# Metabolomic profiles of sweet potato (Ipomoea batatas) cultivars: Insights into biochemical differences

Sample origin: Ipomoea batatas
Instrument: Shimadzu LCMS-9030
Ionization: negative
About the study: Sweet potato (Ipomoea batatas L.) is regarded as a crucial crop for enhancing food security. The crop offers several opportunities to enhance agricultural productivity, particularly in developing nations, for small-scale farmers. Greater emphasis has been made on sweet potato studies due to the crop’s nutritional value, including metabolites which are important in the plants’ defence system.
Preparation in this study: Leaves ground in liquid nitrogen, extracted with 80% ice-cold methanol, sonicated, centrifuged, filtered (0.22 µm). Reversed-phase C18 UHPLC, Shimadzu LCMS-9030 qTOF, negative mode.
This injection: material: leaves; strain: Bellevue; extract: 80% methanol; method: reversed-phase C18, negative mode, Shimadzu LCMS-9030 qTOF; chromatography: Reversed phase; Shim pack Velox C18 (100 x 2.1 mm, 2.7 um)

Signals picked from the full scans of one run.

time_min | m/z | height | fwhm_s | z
8.16 | 422.4605 | 1.2e3 | 22 | -
8.16 | 422.5354 | 1.1e3 | 13 | -
8.17 | 865.4638 | 2.9e3 | 10 | 1
8.17 | 421.5867 | 1.5e3 | 3 | -
8.17 | 448.4644 | 1.5e3 | 3 | -
8.17 | 447.6523 | 1.2e3 | 3 | -
8.17 | 541.1958 | 9.4e2 | 11 | -
8.17 | 613.2452 | 1.3e3 | 10 | -
8.17 | 422.6327 | 1.2e3 | 12 | -
8.17 | 423.0484 | 1.1e3 | 4 | -
8.17 | 691.1887 | 9.8e2 | 7 | -
8.18 | 421.8985 | 1.2e3 | 2 | -
8.18 | 421.6704 | 1.5e3 | 2 | -
8.18 | 421.5228 | 1.2e3 | 2 | -
8.18 | 551.1777 | 8.9e2 | 2 | -
8.19 | 659.2602 | 2.5e3 | 21 | -
8.19 | 421.7872 | 1.5e3 | 4 | -
8.19 | 421.5905 | 1.4e3 | 2 | -
8.19 | 421.8832 | 1.2e3 | 3 | -
8.19 | 447.7138 | 1.0e3 | 2 | -
8.20 | 959.4675 | 9.4e2 | 14 | -
8.20 | 447.8926 | 2.5e3 | 2 | -
8.20 | 421.7050 | 2.0e3 | 4 | -
8.20 | 422.7935 | 1.0e3 | 4 | -
8.20 | 421.8054 | 2.0e3 | 1 | 3
8.20 | 421.4442 | 1.1e3 | 8 | -
8.20 | 421.8512 | 1.0e3 | 3 | -
8.21 | 961.6044 | 8.6e2 | 6 | -
8.21 | 448.3724 | 3.0e3 | 3 | -
8.21 | 448.7673 | 1.3e3 | 5 | -
8.22 | 653.3027 | 2.1e3 | 8 | -
8.22 | 448.0897 | 1.8e3 | 2 | -
8.22 | 421.9166 | 1.2e3 | 2 | -
8.22 | 421.5745 | 1.6e3 | 3 | -
8.22 | 422.3868 | 1.6e3 | 12 | -
8.22 | 506.2151 | 9.1e2 | 17 | -
8.23 | 421.8751 | 1.6e3 | 2 | -
8.23 | 447.1378 | 1.4e3 | 1 | -
8.23 | 447.4040 | 2.5e3 | 2 | -
8.23 | 421.9423 | 1.0e3 | 11 | -
8.23 | 509.2889 | 9.1e2 | 5 | -
8.24 | 519.2139 | 1.9e3 | 13 | -
8.24 | 421.6707 | 1.8e3 | 1 | -
8.24 | 422.3364 | 1.6e3 | 4 | -
8.24 | 660.2627 | 9.7e2 | 18 | -
8.24 | 448.4073 | 2.4e3 | 3 | -
8.24 | 421.7579 | 1.5e3 | 3 | -
8.24 | 447.8372 | 1.4e3 | 2 | -
8.24 | 421.4809 | 1.1e3 | 2 | -
8.24 | 448.0614 | 1.4e3 | 2 | -
8.25 | 557.2122 | 1.8e3 | 10 | -
8.25 | 448.1024 | 2.1e3 | 1 | -
8.25 | 421.4641 | 1.8e3 | 1 | -
8.26 | 423.3493 | 1.2e3 | 3 | -
8.26 | 479.1953 | 1.1e3 | 9 | -
8.26 | 575.1719 | 9.0e2 | 11 | 1
8.26 | 447.6208 | 1.5e3 | 6 | -
8.26 | 421.8998 | 1.2e3 | 3 | -
8.26 | 421.8356 | 1.2e3 | 1 | -
8.26 | 448.0803 | 1.0e3 | 2 | -
8.26 | 448.3797 | 2.7e3 | 2 | -
8.26 | 422.1787 | 9.2e2 | 4 | -
8.27 | 490.2282 | 2.4e3 | 13 | -
8.27 | 448.0270 | 1.1e3 | 2 | -
8.27 | 447.7079 | 2.0e3 | 1 | -
8.27 | 447.7605 | 1.9e3 | 3 | -
8.27 | 705.4522 | 1.8e3 | 35 | -
8.27 | 447.9331 | 1.0e3 | 1 | -
8.28 | 423.3767 | 2.6e3 | 2 | -
8.28 | 423.5187 | 1.2e3 | 2 | -
8.28 | 421.9428 | 1.0e3 | 2 | -
8.28 | 447.8857 | 9.6e2 | 5 | -
8.29 | 421.4585 | 1.9e3 | 3 | -
8.29 | 423.7467 | 1.2e3 | 2 | -
8.29 | 422.3277 | 8.8e2 | 2 | -
8.29 | 421.3334 | 1.3e3 | 5 | -
8.30 | 423.4602 | 2.0e3 | 12 | -
8.30 | 447.8115 | 1.1e3 | 2 | -
8.30 | 447.4993 | 1.2e3 | 4 | -
8.30 | 637.2682 | 1.2e3 | 5 | 1
8.30 | 448.3791 | 1.0e3 | 4 | -
8.31 | 422.3555 | 2.3e3 | 3 | -
8.31 | 868.4829 | 1.7e3 | 6 | -
8.31 | 421.7457 | 1.4e3 | 1 | -
8.31 | 423.8379 | 1.2e3 | 1 | -
8.31 | 447.7401 | 1.1e3 | 3 | -
8.31 | 424.0269 | 1.9e3 | 1 | -
8.31 | 846.5005 | 1.8e3 | 6 | -
8.31 | 424.1599 | 1.7e3 | 1 | -
8.31 | 421.7834 | 1.4e3 | 2 | -
8.31 | 423.6289 | 1.8e3 | 3 | 3
8.32 | 893.4948 | 3.6e3 | 7 | 1
8.32 | 424.1105 | 2.0e3 | 2 | -
8.32 | 421.8351 | 1.2e3 | 2 | -
8.32 | 423.4304 | 9.8e2 | 1 | -
8.32 | 422.6083 | 9.3e2 | 4 | -
8.32 | 421.7063 | 8.9e2 | 1 | -
8.32 | 845.4976 | 3.9e3 | 6 | -
8.32 | 867.4799 | 3.2e3 | 7 | -
8.32 | 421.4707 | 1.1e3 | 3 | -
8.33 | 424.8428 | 1.2e3 | 8 | -
8.33 | 429.3017 | 2.9e3 | 5 | -
8.33 | 424.9734 | 1.2e3 | 14 | -
8.33 | 425.6466 | 1.1e3 | 5 | -
8.33 | 425.4824 | 1.0e3 | 10 | -
8.33 | 279.1743 | 1.8e3 | 2 | -
8.33 | 421.4510 | 1.5e3 | 1 | -
8.33 | 426.0606 | 1.1e3 | 3 | -
8.33 | 504.3107 | 9.9e2 | 9 | -
8.34 | 424.1935 | 1.6e3 | 12 | -
8.34 | 542.1514 | 2.0e3 | 6 | -
8.34 | 424.0640 | 1.3e3 | 3 | -
8.34 | 421.3820 | 2.2e3 | 2 | -
8.34 | 424.5814 | 2.1e3 | 13 | -
8.34 | 423.9926 | 1.9e3 | 3 | -
8.34 | 424.7804 | 1.7e3 | 14 | -
8.34 | 423.2084 | 1.4e3 | 1 | -
8.34 | 424.9443 | 1.3e3 | 4 | -
8.34 | 425.6869 | 9.2e2 | 2 | 2
8.35 | 424.0186 | 2.2e3 | 8 | -
8.35 | 421.6630 | 1.2e3 | 5 | -
8.35 | 522.2335 | 9.2e2 | 9 | -
8.35 | 424.2146 | 1.7e3 | 6 | -
8.35 | 421.7458 | 1.5e3 | 2 | -
8.35 | 256.2369 | 1.3e3 | 11 | -
8.35 | 425.5404 | 1.2e3 | 8 | -
8.35 | 447.4545 | 1.0e3 | 1 | -
8.35 | 424.8690 | 9.7e2 | 12 | -
8.36 | 424.4090 | 2.5e3 | 9 | -
8.36 | 424.6277 | 2.3e3 | 9 | -
8.36 | 423.8995 | 1.8e3 | 11 | -
8.36 | 423.6332 | 2.3e3 | 1 | -
8.36 | 423.6581 | 2.2e3 | 8 | -
8.36 | 424.0465 | 1.7e3 | 5 | -
8.36 | 849.5197 | 1.5e3 | 9 | -
8.36 | 424.3345 | 1.4e3 | 6 | -
8.36 | 423.9303 | 1.2e3 | 2 | -
8.36 | 706.4555 | 1.0e3 | 28 | -
8.36 | 424.1367 | 2.5e3 | 1 | -
8.36 | 256.1814 | 2.4e3 | 5 | -
8.36 | 424.3584 | 2.4e3 | 10 | -
8.36 | 424.8943 | 8.9e2 | 10 | 3
8.37 | 423.7376 | 3.4e3 | 8 | -
8.37 | 423.6869 | 2.7e3 | 7 | -
8.37 | 423.8079 | 2.2e3 | 8 | -
8.37 | 424.5050 | 2.1e3 | 12 | -
8.37 | 421.5623 | 1.3e3 | 1 | -
8.37 | 564.1789 | 1.2e3 | 17 | -
8.37 | 424.8133 | 1.8e3 | 9 | -
8.37 | 423.9995 | 1.3e3 | 3 | -
8.37 | 423.5835 | 3.0e3 | 9 | -
8.37 | 423.7898 | 2.2e3 | 9 | 3
8.37 | 424.5300 | 1.5e3 | 13 | -
8.37 | 425.0390 | 1.2e3 | 14 | -
8.38 | 424.5542 | 2.0e3 | 13 | -
8.38 | 423.7623 | 2.3e3 | 7 | -
8.38 | 424.1661 | 2.0e3 | 5 | -
8.38 | 422.3570 | 1.2e3 | 2 | -
8.38 | 937.4844 | 1.2e3 | 9 | -
8.38 | 424.4536 | 1.0e3 | 6 | -
8.39 | 423.9191 | 2.2e3 | 5 | -
8.39 | 424.4789 | 2.0e3 | 13 | -
8.39 | 424.7243 | 1.9e3 | 9 | -
8.39 | 424.4298 | 1.5e3 | 7 | -
8.39 | 425.0066 | 1.2e3 | 12 | -
8.39 | 521.2299 | 3.3e3 | 10 | -
8.39 | 423.5395 | 2.5e3 | 5 | 3
8.39 | 424.6068 | 2.1e3 | 7 | -
8.39 | 425.1996 | 1.0e3 | 11 | -
8.39 | 425.6207 | 1.0e3 | 11 | -
8.40 | 425.1701 | 1.2e3 | 10 | -
8.40 | 424.0650 | 2.2e3 | 3 | -
8.40 | 423.8327 | 2.9e3 | 4 | -
8.40 | 543.2118 | 1.8e3 | 21 | -
8.40 | 424.9178 | 1.1e3 | 10 | -
8.40 | 425.5209 | 9.3e2 | 3 | -
8.40 | 425.9997 | 8.9e2 | 3 | -
8.41 | 425.5920 | 1.1e3 | 9 | 2
8.41 | 424.6518 | 2.1e3 | 10 | -
8.41 | 474.2718 | 1.5e3 | 7 | -
8.41 | 493.2461 | 1.2e3 | 21 | -
8.41 | 423.9931 | 2.3e3 | 3 | -
8.41 | 424.6777 | 1.8e3 | 11 | 1
8.42 | 563.1709 | 1.5e3 | 11 | -
8.42 | 423.4898 | 2.0e3 | 7 | -
8.43 | 424.3823 | 3.8e3 | 10 | -
8.43 | 424.7515 | 1.8e3 | 14 | -
8.43 | 447.3740 | 1.6e3 | 1 | -
8.44 | 423.4297 | 1.2e3 | 4 | -
8.45 | 423.8718 | 2.3e3 | 3 | -
8.45 | 423.6894 | 2.2e3 | 6 | -
8.46 | 424.6999 | 2.4e3 | 10 | -
8.46 | 836.5684 | 9.2e2 | 13 | -
8.46 | 327.2910 | 1.9e3 | 7 | -
8.46 | 423.8836 | 1.4e3 | 5 | -
8.47 | 425.5938 | 9.9e2 | 3 | -
8.47 | 522.1700 | 8.7e2 | 6 | -
8.47 | 423.9594 | 1.2e3 | 7 | -
8.47 | 779.5485 | 1.1e3 | 14 | -
8.47 | 458.3751 | 8.7e2 | 7 | -
